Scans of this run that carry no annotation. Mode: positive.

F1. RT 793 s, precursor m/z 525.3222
58.065;7
102.065;8
169.014;4
194.076;7
250.179;7
266.169;15
271.145;4
282.138;100
282.206;5
298.107;3
493.230;4
493.254;4
525.321;83

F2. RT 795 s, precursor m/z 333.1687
81.069;9
98.986;3
113.052;7
118.985;6
136.930;8
163.036;2
165.128;6
166.122;20
175.150;8
202.909;3
234.943;4
254.892;3
256.866;6
256.888;1
256.999;7
257.030;11
261.219;8
262.875;6
268.888;2
269.099;3
275.118;2
282.133;4
287.157;8
287.185;2
300.866;2
301.086;9
315.154;13
333.167;100

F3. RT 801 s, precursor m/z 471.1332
68.964;7
98.975;19
105.067;3
124.990;29
132.986;5
171.035;5
185.013;58
199.042;6
200.988;7
201.020;3
203.039;10
219.035;25
226.179;5
233.051;19
245.052;16
263.059;14
275.062;5
305.069;8
341.034;7
351.074;16
414.911;3
415.161;3
425.128;100
426.126;4
471.134;55

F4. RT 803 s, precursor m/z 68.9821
57.215;100
57.233;22

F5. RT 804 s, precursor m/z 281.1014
58.959;42
119.047;100
131.002;22
139.076;62
142.931;12
179.895;64
186.974;24
192.889;23
196.974;45
207.002;55
212.937;6
216.915;44
216.941;53
230.105;31
230.902;52
230.933;10
231.125;62
231.203;3
231.913;55
250.172;64
281.099;29

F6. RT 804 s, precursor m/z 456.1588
58.041;17
64.006;14
76.021;16
80.945;14
105.069;19
106.076;22
111.043;13
113.057;16
114.008;14
130.002;29
139.021;13
144.071;17
145.021;16
154.000;13
168.015;14
172.018;21
185.012;19
187.012;15
215.040;72
216.043;70
219.174;20
241.140;18
246.067;14
298.883;26
335.099;30
335.121;18
336.100;100
414.207;36

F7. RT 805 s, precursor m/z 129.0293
55.935;2
69.033;2
76.928;1
82.950;2
84.960;3
85.025;2
96.937;1
97.004;24
99.044;7
100.933;11
109.025;6
111.048;4
129.030;100

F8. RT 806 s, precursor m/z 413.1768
73.028;13
87.027;12
91.052;14
95.044;5
105.069;100
121.063;4
129.031;8
171.004;14
189.014;14
190.021;4
209.119;11
262.964;7
266.917;6
273.093;3
301.140;92
309.178;10
317.163;18
321.137;5
321.182;8
329.049;3
348.975;7
362.898;17
413.173;17

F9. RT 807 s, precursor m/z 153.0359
56.962;9
60.078;3
68.964;13
73.030;13
74.931;12
77.018;15
77.037;25
81.072;9
82.979;8
88.952;100
90.994;5
91.051;5
93.032;17
93.072;15
97.067;9
102.941;5
104.960;7
105.011;60
110.976;15
111.094;10
121.006;17
121.063;28
121.090;3
122.068;15
122.967;9

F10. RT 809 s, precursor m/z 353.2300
57.034;12
75.039;4
119.083;5
125.059;4
142.938;3
179.064;9
197.047;3
197.076;6
212.065;8
239.002;3
259.866;3
266.932;3
270.905;4
272.999;7
274.939;8
284.873;4
284.945;8
285.869;4
289.914;6
293.182;3
300.222;5
302.863;4
309.191;4
317.199;7
321.910;4
334.957;7
335.188;5
353.230;100

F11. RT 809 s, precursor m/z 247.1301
57.068;54
70.064;15
74.046;12
84.960;85
110.974;7
113.026;47
129.038;68
135.077;18
135.098;3
138.972;17
140.914;42
150.964;27
160.063;4
160.936;18
170.924;23
181.797;6
182.929;16
182.961;12
189.026;28
200.904;16
200.928;21
204.884;42
211.000;15
214.916;40
215.275;4
233.064;28
233.093;6
247.130;100

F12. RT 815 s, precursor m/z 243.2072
98.025;8
115.942;3
153.038;12
210.948;63
210.976;10
225.182;14
226.173;20
227.065;16
243.206;100

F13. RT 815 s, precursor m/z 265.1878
133.087;12
133.110;2
155.096;10
177.107;3
199.940;2
214.919;5
232.922;1
233.024;4
238.119;8
238.170;1
246.965;3
246.989;8
247.028;1
247.130;1
247.949;5
248.969;8
256.787;2
265.184;100

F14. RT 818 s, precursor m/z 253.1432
56.964;32
58.067;48
80.947;15
83.009;55
84.960;100
109.103;19
144.946;8
165.888;10
169.087;45
174.953;15
177.126;35
188.914;42
188.971;86
189.147;13
191.126;13
192.942;13
193.903;38
195.101;17
202.957;58
202.998;28
204.913;13
206.950;43
206.979;18
214.940;36
216.937;95
221.038;15
235.004;28
238.930;23

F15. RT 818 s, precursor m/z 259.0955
68.981;6
97.102;10
139.110;50
139.168;7
152.871;26
154.971;11
157.079;20
159.041;23
164.977;16
176.955;44
180.098;36
180.868;100
194.906;77
194.932;66
194.972;50
195.134;6
197.029;95
197.154;8
199.950;16
208.928;19
208.965;49
208.995;6
209.064;38
214.832;33
224.063;17
224.915;63
226.907;35
227.913;50

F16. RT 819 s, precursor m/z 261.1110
84.958;42
88.044;26
111.078;24
121.106;11
121.894;10
139.040;14
140.985;51
147.078;22
149.019;27
153.073;30
159.118;27
166.920;66
173.054;35
173.882;10
196.915;47
196.978;9
200.992;29
201.093;7
204.853;9
205.976;6
210.927;16
211.230;8
214.935;73
226.931;56
229.010;100
229.046;9
229.091;96
243.193;34

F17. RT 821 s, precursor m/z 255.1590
71.087;57
81.070;16
83.047;31
84.958;94
110.071;20
111.981;67
123.119;16
124.969;17
127.110;100
148.925;49
172.958;46
178.909;47
178.988;17
180.939;18
183.015;14
184.896;96
190.905;35
190.939;36
190.964;31
199.081;22
205.055;31
209.054;8
218.917;28
218.948;53
220.012;46
222.851;13
223.075;68
234.964;21

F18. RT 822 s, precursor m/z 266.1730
166.130;3
203.037;84
203.083;3
233.989;21
247.993;6
248.078;13
249.208;100
266.173;69

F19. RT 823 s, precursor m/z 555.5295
256.264;11
281.264;7
282.261;100
555.529;94

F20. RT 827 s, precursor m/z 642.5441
221.137;26
274.272;43
287.177;94
287.210;11
326.288;15
343.298;57
344.298;70
357.259;20
369.276;13
409.242;41
479.266;33
493.339;26
573.235;18
578.966;14
581.544;12
594.713;23
606.536;26
606.936;14
610.064;36
610.113;44
611.065;29
620.246;11
624.542;90
624.583;35
625.525;37
638.627;11
640.794;100
640.918;16

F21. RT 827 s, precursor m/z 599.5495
168.108;4
282.262;100
283.266;8
300.269;6
300.292;5
325.286;5
326.289;32
584.501;4
599.558;51

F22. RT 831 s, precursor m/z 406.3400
67.015;3
86.097;4
146.118;6
150.108;3
176.127;6
256.267;37
257.269;4
282.261;9
289.681;6
291.156;4
300.290;100
301.286;3
314.873;6
326.278;6
344.303;45
345.283;5
362.329;8
388.319;30

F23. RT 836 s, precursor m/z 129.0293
52.945;5
97.004;18
100.931;8
100.957;4
101.009;3
109.025;7
112.082;7
129.031;100

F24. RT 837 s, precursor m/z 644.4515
117.087;3
133.090;1
230.248;39
231.250;2
355.205;1
589.324;4
623.349;2
628.384;2
632.831;2
638.349;4
638.936;3
639.198;4
640.510;3
644.452;100

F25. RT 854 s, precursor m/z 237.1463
69.067;6
84.960;32
86.973;19
91.056;67
96.078;100
105.033;15
109.101;23
110.098;16
121.101;13
123.040;20
128.097;29
138.093;74
139.106;15
145.947;69
145.988;3
147.079;84
166.050;47
170.936;34
172.932;75
172.958;4
190.943;20
204.962;25
204.979;34
207.074;5
218.934;64
218.947;34
218.992;16
237.148;48

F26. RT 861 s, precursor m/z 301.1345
57.070;9
67.052;25
73.065;40
84.959;37
93.069;16
101.021;12
115.066;16
116.073;19
119.083;11
126.964;8
127.004;100
129.055;10
157.016;16
162.828;8
183.101;7
199.149;10
206.903;8
206.963;9
213.083;31
237.112;11
240.234;25
250.941;10
250.995;8
255.125;24
264.924;11
264.950;13
269.111;19
283.283;17

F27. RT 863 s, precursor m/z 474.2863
60.055;4
60.081;100
119.085;52
129.055;4
135.080;11
363.005;3

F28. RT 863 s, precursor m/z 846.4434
119.086;100
133.064;5
135.080;20
281.138;18
397.200;4
415.213;77

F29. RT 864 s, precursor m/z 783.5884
69.033;5
73.027;3
89.060;7
119.085;52
130.161;4
135.080;11
144.072;4
175.088;3
188.102;4
281.138;5
318.131;5
369.385;100
370.390;4
403.220;3
415.211;9
773.934;3

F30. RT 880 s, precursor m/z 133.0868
56.943;16
57.018;3
68.982;100
86.954;3
89.057;5
100.933;11
101.008;16

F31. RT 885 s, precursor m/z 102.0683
58.042;39
69.983;26
73.028;100
74.032;14
80.056;38
102.067;3

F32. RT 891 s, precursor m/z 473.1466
73.064;6
89.058;4
221.138;6
256.162;7
303.171;3
335.795;6
342.877;6
347.223;4
375.730;7
384.731;3
385.418;5
397.845;3
406.246;6
412.449;5
421.745;6
424.117;6
424.311;3
433.766;6
447.965;6
459.279;3
459.707;6
462.025;6
470.660;6
471.393;6
471.469;8
473.148;100

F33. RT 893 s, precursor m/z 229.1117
155.106;25
196.988;6
197.034;28
197.082;74
197.150;22
210.957;6
211.159;3
213.077;100
213.137;5
229.109;67

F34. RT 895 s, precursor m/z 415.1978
119.087;15
148.896;4
276.157;25
281.134;10
325.254;6
351.134;41
351.264;15
369.374;11
370.383;8
379.278;7
382.845;8
382.918;11
383.156;100
383.200;13
384.138;4
389.196;23
397.134;13
397.231;6
397.265;18
397.421;55
401.173;13

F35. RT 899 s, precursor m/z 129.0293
84.958;6
97.002;14
100.933;12
100.956;2
109.025;13
129.030;100

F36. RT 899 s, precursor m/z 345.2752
155.102;1
205.044;1
226.219;3
227.788;5
247.168;4
275.120;3
280.872;2
280.930;1
281.151;1
298.941;2
300.010;1
312.865;1
312.920;2
313.181;14
314.048;1
327.270;1
328.218;1
329.083;2
336.704;1
345.276;100

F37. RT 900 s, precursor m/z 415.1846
119.083;7
281.134;6
351.125;11
352.914;4
353.250;8
368.848;4
369.383;100
370.389;32
382.979;7
383.156;87
384.167;9
397.141;8
397.276;12
399.160;7
400.485;23
401.154;7

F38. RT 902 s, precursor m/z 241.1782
81.031;100
82.980;5
110.070;18
153.091;23
163.143;4

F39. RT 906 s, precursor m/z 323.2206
249.971;1
264.988;1
279.195;2
284.356;1
290.943;1
290.975;1
291.031;3
291.194;5
291.999;2
295.041;1
305.206;1
305.246;4
305.278;1
307.058;1
323.219;100

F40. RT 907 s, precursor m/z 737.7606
69.960;3
177.111;3
323.221;3
362.171;2
368.385;3
369.387;31
370.383;2
465.393;1
488.156;1
621.303;2
703.947;2
705.234;3
708.032;6
721.324;8
733.564;9
735.520;8
737.763;100

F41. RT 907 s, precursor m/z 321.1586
81.031;4
105.036;10
130.130;13
138.095;8
162.910;8
163.038;7
187.106;4
191.143;4
192.026;3
211.101;19
212.905;6
238.972;10
247.164;13
250.191;12
256.910;10
275.989;18
276.087;1
289.175;11
289.197;6
301.180;20
303.232;21
303.293;1
321.160;100

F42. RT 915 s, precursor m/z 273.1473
58.073;37
110.105;39
133.870;100
152.153;57
163.112;54
189.086;24
210.908;53
228.896;34
238.020;21
255.253;30
273.144;50

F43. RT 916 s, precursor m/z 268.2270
81.068;4
97.101;3
119.083;9
121.099;5
161.125;5
167.069;3
201.158;6
205.154;11
205.218;1
208.135;4
213.139;2
215.178;3
219.811;2
223.204;3
233.189;2
235.948;13
236.876;3
236.913;7
236.951;36
237.008;1
241.225;4
251.203;15
252.055;19
252.101;1
268.225;100

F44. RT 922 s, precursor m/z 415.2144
95.088;4
100.991;6
119.086;6
127.016;5
133.064;7
182.036;3
200.141;6
209.959;5
279.202;6
295.195;100
351.133;31
357.149;15
369.228;8
383.109;3
383.158;4
383.179;3

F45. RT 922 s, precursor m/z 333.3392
58.065;7
91.055;15
92.058;5
240.270;7
241.272;14
333.337;100

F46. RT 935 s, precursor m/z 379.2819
67.054;11
71.084;9
88.979;8
89.057;11
95.083;8
99.041;9
110.072;9
152.102;8
158.085;7
197.121;6
234.975;6
235.011;7
245.146;6
259.166;8
275.906;6
291.224;8
297.135;7
299.215;7
303.004;6
316.203;10
319.183;7
329.209;9
346.971;14
347.248;7
347.976;6
361.870;14
362.162;6
379.281;100

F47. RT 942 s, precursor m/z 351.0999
57.031;37
58.072;6
82.078;7
95.020;8
111.077;52
123.115;33
123.144;4
177.071;12
228.961;16
273.099;13
273.221;37
275.187;25
286.891;52
286.961;7
286.997;10
287.195;47
304.254;29
305.013;68
319.206;14
319.232;46
332.950;14
333.199;100

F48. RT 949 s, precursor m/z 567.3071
86.097;9
87.042;8
167.064;4
177.111;5
201.196;4
227.059;5
233.090;9
289.155;71
289.215;4
301.142;100
302.136;6
315.186;7
338.202;5
343.187;6
357.150;10
406.253;5
420.893;7
437.205;6
455.336;6
458.254;5
521.139;4
521.166;5
521.228;7
535.094;4
535.134;5
535.243;5
537.224;4
541.706;5

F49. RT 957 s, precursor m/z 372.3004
60.080;71
123.116;32
129.053;41
130.061;44
147.066;37
223.182;18
241.179;28
259.193;61
260.195;100
306.893;12
316.277;46
339.200;15
340.143;24
340.193;31
340.868;45
340.941;34
341.134;10
355.323;68
355.940;8

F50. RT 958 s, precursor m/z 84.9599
56.940;22
56.964;14
84.960;100

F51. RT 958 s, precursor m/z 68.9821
68.981;100

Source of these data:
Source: Mus musculus
Acquired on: 6545 Q-TOF LC/MS
Latitude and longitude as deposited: 40.00 N, 83.02 W
Treatment: LPS ARDS plus IL4 engineered EVs
Health: ARDS model
Extract: chloroform-methanol-water (1:3:1)
Material: bronchoalveolar lavage fluid
Study: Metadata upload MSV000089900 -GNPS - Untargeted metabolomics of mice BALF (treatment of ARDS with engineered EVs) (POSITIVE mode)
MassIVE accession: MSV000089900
